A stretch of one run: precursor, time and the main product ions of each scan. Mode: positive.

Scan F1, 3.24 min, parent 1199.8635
415.2822   100, 416.2849   26, 433.2921   22, 807.5719   15, 808.5755   8, 434.2949   6, 417.2883   4, 413.2648   3

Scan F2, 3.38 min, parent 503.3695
503.3701   100, 485.3600   19, 501.3251   9, 184.0728   7, 339.2640   6, 486.3611   5, 227.1792   5, 175.1424   5, 487.3698   4, 485.2775   4, 445.2339   4, 267.1768   4, 207.0299   4, 161.0967   4

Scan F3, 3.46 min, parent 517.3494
184.0742   100, 104.1071   20, 517.3510   18, 146.9817   10, 125.0002   10, 313.2726   9, 337.2674   6, 314.2771   6, 86.0969   5, 185.0779   4, 502.3318   4, 515.3312   4, 258.1077   3

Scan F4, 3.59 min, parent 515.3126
459.2470   100, 104.1071   42, 146.9823   31, 313.2737   30, 460.2507   15, 478.3312   6, 184.0744   5, 216.9789   5, 314.2780   5, 415.2210   4, 86.0958   3

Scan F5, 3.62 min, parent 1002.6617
496.3387   100, 518.3206   65, 104.1070   38, 184.0739   34, 459.2483   29, 497.3420   26, 519.3235   25, 991.6705   14, 992.6760   9, 460.2501   8, 520.3278   7, 498.3399   6, 478.3271   5, 510.3537   4

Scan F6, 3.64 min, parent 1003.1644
496.3390   100, 518.3210   81, 497.3435   42, 104.1065   38, 184.0745   34, 519.3239   30, 459.2477   24, 991.6701   17, 992.6754   9, 478.3281   8, 460.2513   8, 498.3471   7, 520.3289   4, 479.3347   4

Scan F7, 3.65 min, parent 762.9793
104.1074   100, 184.0731   72, 459.2505   52, 518.3206   40, 515.3128   18, 762.9788   14, 478.3242   14, 460.2535   9, 485.7789   8, 496.3363   8, 515.8093   6, 105.1132   6, 185.0778   6, 519.3267   6

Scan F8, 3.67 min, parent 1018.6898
184.0742   100, 496.3384   52, 522.3553   30, 104.1069   16, 497.3423   16, 523.3572   12, 518.3206   10, 519.3232   9, 459.2482   6, 185.0769   6, 1018.6893   6, 478.3278   4, 520.3262   3, 460.2518   3

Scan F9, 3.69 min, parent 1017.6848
184.0736   100, 496.3381   54, 522.3528   42, 104.1070   13, 544.3364   12, 523.3570   11, 497.3412   11, 1017.6808   11, 185.0767   7, 518.3184   6, 485.2672   6, 498.3501   5, 504.3485   5, 459.2479   4

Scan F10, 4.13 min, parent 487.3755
487.3739   100, 146.0620   6, 90.0383   6, 454.2431   6, 284.9586   5, 113.0459   5, 229.1222   5, 448.2195   5, 109.1025   5, 207.1272   5, 323.2615   5, 455.7850   5, 192.9595   5, 282.1787   5

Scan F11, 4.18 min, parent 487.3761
487.3750   100, 107.0819   4, 310.3081   3, 469.3504   3, 140.0735   3, 133.0838   3, 485.3154   3, 82.9393   2, 343.3056   2, 163.0157   2, 169.1490   2, 205.1403   2, 452.7168   2, 284.1996   2

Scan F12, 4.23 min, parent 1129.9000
359.2941   100, 360.2982   28, 341.2839   25, 263.1997   8, 342.2889   7, 237.1811   7, 245.2265   7, 195.1388   6, 323.2745   6, 191.1829   6, 209.1500   6, 223.1711   5, 181.1220   5, 169.1214   5

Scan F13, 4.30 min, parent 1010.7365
546.3519   100, 487.2780   42, 547.3558   38, 104.1067   21, 488.2825   11, 548.3525   6, 105.1109   4, 341.3084   4, 525.3744   3

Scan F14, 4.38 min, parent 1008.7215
546.3510   100, 487.2786   35, 547.3547   25, 104.1075   22, 488.2815   9, 524.3658   5, 548.3611   5, 546.2495   4

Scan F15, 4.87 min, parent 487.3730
487.3734   100, 485.3565   7, 197.0744   6, 469.3605   6, 193.0924   6, 313.2786   5, 169.0868   4, 109.1025   4, 187.0880   4, 332.0449   4, 100.0845   4, 432.2801   4, 189.0406   4, 182.0426   3

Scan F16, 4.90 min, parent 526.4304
184.0738   100, 104.1072   35, 185.0787   22, 133.0879   18, 524.3809   18, 124.9961   12, 506.3439   10, 190.0193   10, 136.0893   9, 327.1950   9, 186.0734   8, 384.3246   8, 195.1010   8, 284.1048   8

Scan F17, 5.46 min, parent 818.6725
184.0732   100, 638.6122   23, 282.2805   16, 185.0777   15, 639.6107   12, 264.2687   10, 656.6143   10, 620.5812   6, 639.5448   5, 657.6217   5, 186.0797   5, 283.2833   4, 300.2889   4, 265.2602   3

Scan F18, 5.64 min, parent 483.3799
483.3808   100, 468.4104   6, 86.0401   5, 167.0964   5, 151.0695   4, 158.0831   4, 183.8556   4, 194.2010   4, 453.3727   4, 149.0837   4, 92.0583   4, 336.0415   4, 329.2290   3, 321.2743   3

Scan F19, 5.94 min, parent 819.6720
184.0741   100, 638.6058   44, 282.2798   43, 639.6081   25, 185.0779   20, 300.2885   13, 264.2689   13, 656.6146   13, 283.2786   8, 301.2901   8, 318.3004   8, 265.2482   7, 186.0774   7, 620.6008   7

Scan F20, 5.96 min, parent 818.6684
184.0738   100, 638.6086   18, 282.2796   15, 639.6114   10, 264.2678   10, 300.2895   9, 656.6149   8, 185.0778   6, 124.9994   6, 620.5983   6, 301.2942   4, 283.9984   4, 283.2855   3, 657.6178   3

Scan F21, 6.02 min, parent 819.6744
184.0740   100, 282.2798   37, 638.6034   35, 264.2705   21, 639.6124   19, 185.0768   14, 656.6193   13, 300.2899   13, 265.2581   11, 283.2849   11, 620.5967   11, 657.6124   8, 640.6000   7, 621.5986   7

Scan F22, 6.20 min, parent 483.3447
483.3433   100, 106.0664   12, 127.1285   12, 341.3074   10, 121.1056   9, 109.0298   8, 123.1213   8, 184.8938   8, 147.0747   8, 481.3600   5, 467.3434   5

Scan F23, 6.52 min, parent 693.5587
184.0742   100, 693.5602   48, 185.0752   10, 125.0009   6, 97.1009   5, 300.8253   5, 353.2657   5, 136.0779   4, 283.2841   4, 275.0329   4, 450.3305   4, 117.0918   4, 353.2328   4, 628.6058   4

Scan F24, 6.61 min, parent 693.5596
184.0735   100, 693.5627   86, 185.0765   25, 353.2638   23, 282.2794   14, 96.0461   12, 363.2673   12, 124.0866   11, 86.1051   11, 135.1201   9, 510.4948   9, 663.4540   9, 117.0896   8, 238.1778   8

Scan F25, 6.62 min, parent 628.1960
355.0707   100, 299.0627   74, 223.0640   65, 356.0721   52, 285.0114   50, 225.0452   45, 357.0658   29, 300.0626   25, 359.0309   23, 303.0197   22, 301.0579   20, 167.0556   18, 360.0283   18, 267.0000   18

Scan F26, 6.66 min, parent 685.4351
685.4344   100, 313.2763   3, 553.3336   3, 184.0734   3, 609.3951   2, 218.1651   2, 496.2635   2, 682.5111   2, 665.4704   2, 340.2601   2, 441.2090   2, 337.1889   2, 181.1225   2, 301.2954   2

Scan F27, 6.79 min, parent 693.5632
693.5622   100, 184.0741   52, 353.2650   10, 124.9867   8, 264.2728   8, 292.2972   8, 675.1744   6, 125.0071   5, 79.0541   5, 185.0793   5, 186.0744   5, 117.0940   5, 685.3907   5, 209.1069   5

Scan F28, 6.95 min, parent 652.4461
218.1542   100, 435.2993   90, 436.3028   34, 219.1577   15, 178.1224   8, 437.3042   8, 164.9208   7, 282.8551   6, 264.8452   6, 282.2772   5, 300.3045   5, 283.1868   5, 432.3011   5, 93.0698   4

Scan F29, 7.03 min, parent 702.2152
355.0699   100, 299.0620   64, 359.0287   55, 223.0639   47, 356.0715   46, 225.0443   32, 285.0089   28, 429.0887   25, 371.1007   23, 360.0302   21, 341.0190   19, 167.0543   19, 281.0520   18, 373.0798   17

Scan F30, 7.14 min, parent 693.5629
693.5638   100, 184.0746   22, 690.4846   10, 313.2728   8, 353.2655   8, 623.3849   8, 354.2794   7, 455.1581   6, 511.2823   6, 258.1471   6, 581.4145   5, 679.4394   5, 687.3051   5, 193.1257   5

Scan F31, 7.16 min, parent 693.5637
693.5613   100, 353.2605   25, 184.0731   21, 353.2294   11, 164.9205   7, 180.9937   7, 115.0370   6, 159.1187   6, 135.0807   6, 117.0594   6, 691.4667   6, 258.1631   5, 109.1005   5, 567.3129   5

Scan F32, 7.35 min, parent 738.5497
738.5484   100, 512.8325   8, 735.4392   8, 178.9074   8, 99.0850   7, 421.3455   7, 86.0899   6, 150.0871   6, 349.1924   6, 494.3150   6, 576.5104   5, 184.0739   4

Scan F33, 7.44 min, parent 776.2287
355.0701   100, 299.0618   55, 359.0297   41, 223.0635   33, 371.0994   33, 356.0706   26, 373.0853   22, 285.0114   22, 429.0870   21, 357.0659   17, 225.0427   17, 297.0845   17, 167.0579   16, 341.0168   14

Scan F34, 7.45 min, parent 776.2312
355.0699   100, 299.0631   74, 359.0264   74, 356.0711   64, 223.0631   55, 285.0090   53, 357.0661   37, 167.0569   33, 371.1012   28, 429.0877   25, 373.0859   21, 225.0443   21, 224.0652   20, 300.0635   18

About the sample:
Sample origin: Mus musculus
Acquired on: impact
Genotype: ApoE knockout
Material: feces
Dataset: ApoE-Knockout Mice Hypoxia Antibiotics
